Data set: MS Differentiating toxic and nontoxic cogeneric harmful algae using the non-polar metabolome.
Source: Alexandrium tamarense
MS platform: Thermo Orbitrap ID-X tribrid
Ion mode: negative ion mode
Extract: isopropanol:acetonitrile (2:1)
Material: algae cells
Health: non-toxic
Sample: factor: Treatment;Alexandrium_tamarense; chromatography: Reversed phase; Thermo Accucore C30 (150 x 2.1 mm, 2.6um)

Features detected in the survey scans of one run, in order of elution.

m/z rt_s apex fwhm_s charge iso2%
1018.547 146 2.5e5 3 - -
542.363 146 2.0e5 2 - -
883.590 146 1.9e5 4 1 -
1297.623 146 1.7e5 3 1 -
160.974 146 1.7e5 8 - -
803.474 146 1.5e5 14 1 -
1005.544 146 1.5e5 5 - -
387.026 146 1.2e5 20 - -
911.549 146 1.0e5 4 - -
242.987 146 9.5e4 13 - -
768.443 146 8.5e4 4 - -
805.490 147 1.1e5 16 - -
653.427 147 1.1e5 14 - -
671.372 147 1.0e5 3 - -
909.577 147 9.6e4 7 - -
597.017 147 9.1e4 7 - -
958.521 147 8.7e4 3 - -
842.564 147 1.4e5 7 1 -
947.502 147 1.3e5 5 1 -
831.491 147 1.3e5 5 - -
868.563 147 1.1e5 7 - -
383.014 147 1.0e5 8 - -
850.504 147 9.4e4 6 - -
540.273 147 8.8e4 2 - -
976.554 147 8.5e4 4 - -
619.019 147 8.2e4 9 - -
825.443 148 4.7e5 4 - -
1073.544 148 3.9e5 3 1 28
665.406 148 3.2e5 6 1 -
710.425 148 2.6e5 4 1 28
192.989 148 1.3e5 24 - -
795.378 148 1.1e5 3 - -
308.998 148 1.0e5 12 - -
451.039 148 8.5e4 7 - -
970.627 148 4.6e5 3 1 -
441.203 148 2.2e5 3 - -
703.443 148 1.4e5 14 1 -
709.407 148 1.1e5 3 - -
855.436 148 1.0e5 3 - -
755.404 148 1.0e5 6 - -
817.420 148 1.0e5 3 - -
969.574 148 9.3e4 7 - -
405.312 148 8.9e4 3 - -
755.470 149 3.7e5 3 1 -
877.499 149 3.2e5 4 1 -
910.569 149 2.6e5 3 1 -
405.268 149 2.3e5 3 - -
1860.093 149 1.5e5 7 1 57
903.526 149 1.4e5 4 1 -
323.013 149 1.3e5 11 - -
930.545 149 8.5e4 4 - -
683.416 150 5.0e5 5 1 -
595.421 150 4.4e5 4 1 -
841.580 150 4.2e5 6 1 -
930.574 150 3.1e5 5 1 -
913.601 150 3.1e5 4 1 21
299.099 150 2.9e5 12 - -
952.545 150 2.8e5 3 2 -
778.496 150 1.9e5 3 - -
485.349 150 1.9e5 6 - -
1299.638 150 1.7e5 4 1 -
1135.571 150 1.6e5 3 1 -
405.017 150 1.4e5 13 - -
929.542 150 1.3e5 6 2 -
455.014 150 1.3e5 10 - -
513.381 150 1.2e5 4 - -
419.032 150 1.0e5 13 - -
873.577 150 8.9e4 3 - -
804.527 150 8.7e4 3 - -
519.027 150 8.5e4 4 - -
742.444 150 3.4e5 3 1 -
830.543 150 2.9e5 4 1 -
657.375 150 2.7e5 4 1 -
548.361 150 1.5e5 4 1 -
631.396 150 1.3e5 3 - -
204.989 150 1.1e5 13 - -
487.020 150 1.1e5 22 - -
524.278 150 1.1e5 2 - -
856.438 150 1.1e5 3 - -
300.992 150 1.0e5 7 - -
358.994 150 1.0e5 10 - -
437.023 150 9.4e4 13 - -
482.349 150 8.4e4 2 - -
403.264 151 4.3e5 4 1 -
744.454 151 3.2e5 4 - -
897.570 151 3.1e5 7 1 -
659.391 151 2.2e5 3 1 -
781.420 151 1.7e5 4 1 -
912.561 151 1.2e5 7 - -
226.995 151 1.1e5 9 - -
368.999 151 9.1e4 8 - -
449.023 151 9.0e4 7 - -
693.036 151 9.0e4 7 - -
337.029 151 8.4e4 13 - -
550.337 151 8.2e4 2 - -
401.005 151 8.2e4 12 - -
962.637 151 4.1e5 3 1 21
586.312 151 1.5e5 3 - -
819.490 151 1.1e5 4 - -
355.321 151 9.7e4 2 - -
